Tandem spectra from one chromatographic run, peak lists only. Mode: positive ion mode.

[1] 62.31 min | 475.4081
(322.2787 128)
(333.1432 190)
(337.3571 63)
(377.4380 185)
(385.4720 314)
(390.2737 57)
(419.3898 999)
(457.3752 154)
(458.2794 377)
(465.2597 95)

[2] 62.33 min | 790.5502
(184.0375 999)
(185.0406 302)
(606.7131 307)
(667.6293 56)
(731.5389 89)
(732.5033 113)
(746.7013 52)
(755.6943 59)
(773.5549 107)
(787.8505 50)

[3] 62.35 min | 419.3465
(106.9609 510)
(148.9705 831)
(161.0957 39)
(166.9665 999)
(322.3917 132)
(388.3117 42)

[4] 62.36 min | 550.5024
(238.1395 31)
(324.7637 25)
(495.3926 999)
(496.4224 80)
(497.5643 25)
(502.4290 26)
(532.4632 65)
(533.1774 68)

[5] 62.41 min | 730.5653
(95.0844 56)
(97.1000 42)
(121.0997 48)
(135.1151 52)
(184.0708 65)
(294.3118 91)
(339.2849 999)
(364.2565 43)
(367.3159 300)
(392.2874 154)

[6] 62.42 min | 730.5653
(184.0329 134)
(339.3942 163)
(364.2441 204)
(367.3748 136)
(390.4521 38)
(392.3199 999)
(670.4598 52)
(675.3964 86)
(711.7489 45)
(712.6404 271)

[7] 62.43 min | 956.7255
(252.2653 165)
(264.2650 999)
(265.2688 43)
(282.2752 147)
(368.3838 31)
(616.6304 43)

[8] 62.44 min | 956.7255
(264.2374 514)
(368.4169 39)
(602.6918 67)
(614.6821 999)
(615.4913 30)
(616.6853 185)
(632.6573 953)
(633.4116 39)
(794.7173 103)

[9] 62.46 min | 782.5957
(95.0842 70)
(146.9795 99)
(184.0705 190)
(265.2677 55)
(294.3115 117)
(363.2841 120)
(391.3152 999)
(392.2871 185)
(393.3303 70)
(599.4902 63)

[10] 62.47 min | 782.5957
(264.2069 135)
(265.1814 190)
(391.4428 349)
(392.3868 999)
(420.2920 130)
(601.8605 151)
(602.7271 573)
(620.6226 346)
(723.6044 570)
(764.8083 132)

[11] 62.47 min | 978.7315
(394.3819 192)
(796.6086 737)
(797.3965 158)
(811.2654 162)
(846.6439 167)
(855.6755 295)
(918.6437 294)
(960.0157 183)
(960.7227 999)
(961.5889 165)

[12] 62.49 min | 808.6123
(93.0688 176)
(95.0844 342)
(109.0999 172)
(121.0995 189)
(146.9797 552)
(184.0708 999)
(264.2650 240)
(294.3122 207)
(363.2841 321)
(417.3304 354)

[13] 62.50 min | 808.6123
(511.2480 40)
(616.5064 36)
(627.9227 121)
(628.7744 162)
(629.7870 37)
(646.5681 157)
(749.5078 372)
(750.1407 37)
(790.7130 58)
(808.6101 999)

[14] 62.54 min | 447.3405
(141.8379 39)
(149.0214 999)
(150.0283 39)
(185.1944 35)
(205.1500 40)
(218.8633 39)
(227.9493 37)
(279.1065 41)
(349.3610 373)
(447.3356 421)

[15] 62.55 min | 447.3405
(97.9065 66)
(135.0700 140)
(173.1577 110)
(237.2704 79)
(298.0867 108)
(325.3495 216)
(330.1367 278)
(349.3935 999)
(350.3466 348)
(399.2078 74)

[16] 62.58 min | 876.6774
(184.0915 999)
(592.3539 130)
(609.4973 208)
(714.9167 115)
(726.9955 111)
(735.7958 199)
(817.7610 866)
(836.7141 171)
(857.7101 157)
(859.4050 284)

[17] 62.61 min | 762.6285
(183.9780 999)
(184.9322 104)
(294.3154 324)
(296.3462 72)
(322.2774 267)
(494.3550 103)
(510.4572 82)
(616.6263 197)
(638.6450 207)
(719.7355 98)

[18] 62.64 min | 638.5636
(283.2593 997)
(311.2903 999)
(582.2375 34)

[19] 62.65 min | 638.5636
(283.1886 757)
(311.2484 999)
(312.1509 22)
(328.3088 47)
(580.4744 24)
(581.4048 21)
(582.2329 93)
(620.6428 211)

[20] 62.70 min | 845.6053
(120.9646 90)
(146.9798 196)
(164.0061 138)
(184.0708 999)
(185.0743 99)
(186.0750 78)
(641.5779 68)
(663.5594 180)
(705.5698 313)
(787.5505 275)

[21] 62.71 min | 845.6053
(184.0023 48)
(578.4520 27)
(661.8612 52)
(663.6199 25)
(705.7004 225)
(723.5966 74)
(787.6227 999)
(788.4916 53)
(803.6766 285)
(828.8339 38)

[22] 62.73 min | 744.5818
(184.0163 999)
(364.2702 126)
(367.3287 59)
(378.2716 170)
(392.2990 161)
(406.3228 269)
(504.3386 58)
(603.5918 464)
(684.6036 87)
(726.6315 141)

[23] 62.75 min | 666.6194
(264.2650 186)
(265.2492 62)
(282.2754 315)
(300.2857 345)
(311.2905 31)
(318.2959 181)
(349.3419 39)
(408.3783 28)
(630.6099 136)
(648.6196 999)

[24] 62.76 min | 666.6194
(327.1539 999)
(339.1831 127)
(345.1991 265)
(506.3308 94)
(532.8852 152)
(580.6483 112)
(609.5569 87)
(615.6541 87)
(636.8665 195)
(648.5487 658)

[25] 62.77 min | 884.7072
(184.0870 999)
(492.5359 277)
(504.4622 101)
(578.8030 120)
(680.4924 167)
(824.7935 258)
(825.6349 420)
(826.7588 123)
(866.2988 371)
(866.9078 500)

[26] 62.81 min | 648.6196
(95.0844 43)
(121.0996 36)
(135.1151 35)
(252.2653 276)
(264.2651 999)
(280.2600 57)
(282.2753 278)
(300.2859 55)
(630.6093 76)
(648.6199 143)

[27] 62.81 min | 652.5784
(266.2450 92)
(268.2598 75)
(283.2577 96)
(284.2544 67)
(284.2901 82)
(297.2746 952)
(311.2903 999)
(368.3827 89)
(634.5988 65)
(634.6547 99)

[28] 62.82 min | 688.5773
(95.0843 601)
(97.1000 334)
(109.0997 362)
(111.1153 157)
(121.0995 241)
(135.1149 195)
(184.0709 430)
(325.2676 164)
(341.3004 999)
(387.2836 156)

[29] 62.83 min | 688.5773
(264.2373 126)
(265.1886 150)
(349.3471 999)
(405.3830 488)
(406.4405 167)
(431.2768 143)
(515.7546 101)
(613.7021 98)
(614.7720 128)
(679.1924 139)

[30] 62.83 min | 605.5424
(93.0688 175)
(95.0844 999)
(97.1000 413)
(107.0842 179)
(109.0998 643)
(111.1154 202)
(121.0996 437)
(123.1152 249)
(135.1150 357)
(149.1304 169)

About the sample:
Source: Homo sapiens
Mass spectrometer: LTQ Orbitrap Velos
Sample: method: lipidomics LC-MS/MS, positive mode, C18 column, LTQ Orbitrap Velos; material: cultured lung cells, lipid extract; extract: MPLEx chloroform/methanol, organic phase (lipids); time: 48 h; strain: Calu-3; treatment: mock infection
Project: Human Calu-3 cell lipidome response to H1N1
